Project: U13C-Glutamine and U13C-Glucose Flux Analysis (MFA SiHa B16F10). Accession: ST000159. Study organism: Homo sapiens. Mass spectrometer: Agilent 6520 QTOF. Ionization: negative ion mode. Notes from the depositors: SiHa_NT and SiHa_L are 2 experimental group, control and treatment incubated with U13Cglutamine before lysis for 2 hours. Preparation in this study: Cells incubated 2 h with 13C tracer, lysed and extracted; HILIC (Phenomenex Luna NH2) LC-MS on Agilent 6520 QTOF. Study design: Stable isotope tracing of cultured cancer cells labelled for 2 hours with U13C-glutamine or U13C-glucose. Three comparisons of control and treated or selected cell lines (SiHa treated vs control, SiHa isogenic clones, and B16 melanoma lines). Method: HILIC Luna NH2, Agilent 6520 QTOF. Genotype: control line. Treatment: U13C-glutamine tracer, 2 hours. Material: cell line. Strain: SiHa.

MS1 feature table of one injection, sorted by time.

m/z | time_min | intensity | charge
575.483 | 6.80 | 1.5e3 | 1
243.180 | 6.80 | 1.1e3 | -
389.308 | 6.82 | 1.3e3 | 1
275.106 | 6.84 | 1.5e3 | -
131.076 | 6.85 | 1.1e3 | -
538.514 | 6.85 | 9.3e2 | -
573.484 | 6.87 | 3.0e3 | -
221.012 | 6.87 | 1.2e3 | -
173.101 | 6.87 | 1.1e3 | -
480.175 | 6.87 | 9.6e2 | -
243.082 | 6.89 | 2.6e3 | -
176.983 | 6.89 | 1.5e3 | -
212.078 | 6.89 | 1.5e3 | -
854.562 | 6.89 | 1.3e3 | -
292.892 | 6.89 | 1.0e3 | -
844.602 | 6.90 | 3.1e3 | -
360.125 | 6.90 | 1.8e3 | -
673.480 | 6.90 | 1.2e3 | -
433.148 | 6.90 | 9.6e2 | -
479.174 | 6.92 | 1.8e3 | -
353.134 | 6.92 | 1.2e3 | -
796.558 | 6.92 | 1.0e3 | -
598.531 | 6.94 | 1.4e3 | -
758.569 | 6.94 | 9.8e2 | -
737.533 | 6.94 | 9.6e2 | -
537.507 | 6.95 | 2.4e3 | -
256.237 | 6.95 | 1.2e3 | -
744.549 | 6.97 | 1.3e3 | -
345.133 | 7.00 | 2.8e3 | -
600.233 | 7.00 | 2.3e3 | -
93.034 | 7.00 | 2.2e3 | -
173.957 | 7.00 | 2.1e3 | -
152.995 | 7.00 | 1.0e3 | -
257.094 | 7.02 | 1.1e3 | -
125.000 | 7.02 | 1.0e3 | -
205.159 | 7.02 | 9.6e2 | -
699.498 | 7.04 | 1.6e3 | -
291.101 | 7.04 | 1.0e3 | -
289.059 | 7.05 | 1.6e3 | -
174.959 | 7.05 | 1.5e3 | -
386.816 | 7.09 | 1.5e3 | -
143.106 | 7.09 | 1.4e3 | -
115.075 | 7.09 | 1.2e3 | -
131.073 | 7.09 | 1.1e3 | -
725.522 | 7.09 | 1.0e3 | -
700.506 | 7.09 | 9.4e2 | -
125.003 | 7.10 | 1.2e3 | -
725.526 | 7.10 | 1.0e3 | -
208.071 | 7.12 | 2.4e3 | -
832.515 | 7.12 | 1.7e3 | 1
538.509 | 7.12 | 1.3e3 | -
575.488 | 7.12 | 1.1e3 | -
217.030 | 7.12 | 1.1e3 | -
360.126 | 7.14 | 2.6e3 | 1
174.955 | 7.14 | 1.8e3 | -
694.270 | 7.14 | 1.5e3 | -
352.855 | 7.14 | 1.5e3 | -
354.851 | 7.14 | 1.2e3 | -
193.054 | 7.15 | 2.8e3 | -
205.160 | 7.15 | 9.8e2 | -
156.947 | 7.17 | 1.1e3 | -
239.071 | 7.19 | 2.4e3 | -
171.135 | 7.19 | 1.6e3 | -
417.069 | 7.20 | 1.0e3 | -
168.041 | 7.20 | 9.9e2 | -
390.813 | 7.22 | 1.2e3 | -
758.561 | 7.22 | 9.9e2 | -
939.644 | 7.25 | 2.6e3 | -
847.600 | 7.25 | 2.2e3 | -
459.151 | 7.27 | 2.0e3 | -
289.061 | 7.27 | 1.7e3 | -
205.158 | 7.27 | 1.0e3 | -
286.100 | 7.29 | 1.8e3 | -
272.102 | 7.30 | 1.8e3 | -
940.646 | 7.30 | 1.6e3 | 1
352.854 | 7.30 | 1.3e3 | -
806.505 | 7.30 | 9.7e2 | 1
399.098 | 7.34 | 1.7e3 | -
285.045 | 7.34 | 1.2e3 | -
601.233 | 7.34 | 1.0e3 | -
173.088 | 7.35 | 1.1e3 | -
360.128 | 7.37 | 2.8e3 | 1
284.267 | 7.37 | 9.4e2 | -
640.225 | 7.39 | 1.1e3 | -
809.515 | 7.40 | 2.5e3 | -
218.022 | 7.40 | 2.1e3 | -
291.097 | 7.40 | 1.1e3 | -
1001.919 | 7.42 | 2.9e3 | -
235.180 | 7.42 | 2.8e3 | -
806.988 | 7.42 | 2.4e3 | -
215.035 | 7.42 | 1.4e3 | -
958.970 | 7.42 | 1.3e3 | -
691.976 | 7.42 | 9.4e2 | -
247.046 | 7.44 | 1.2e3 | -
744.548 | 7.45 | 2.3e3 | -
125.006 | 7.45 | 1.4e3 | -
136.936 | 7.47 | 2.7e3 | -
189.113 | 7.47 | 9.8e2 | -
354.029 | 7.47 | 9.5e2 | -
192.066 | 7.49 | 3.0e3 | -
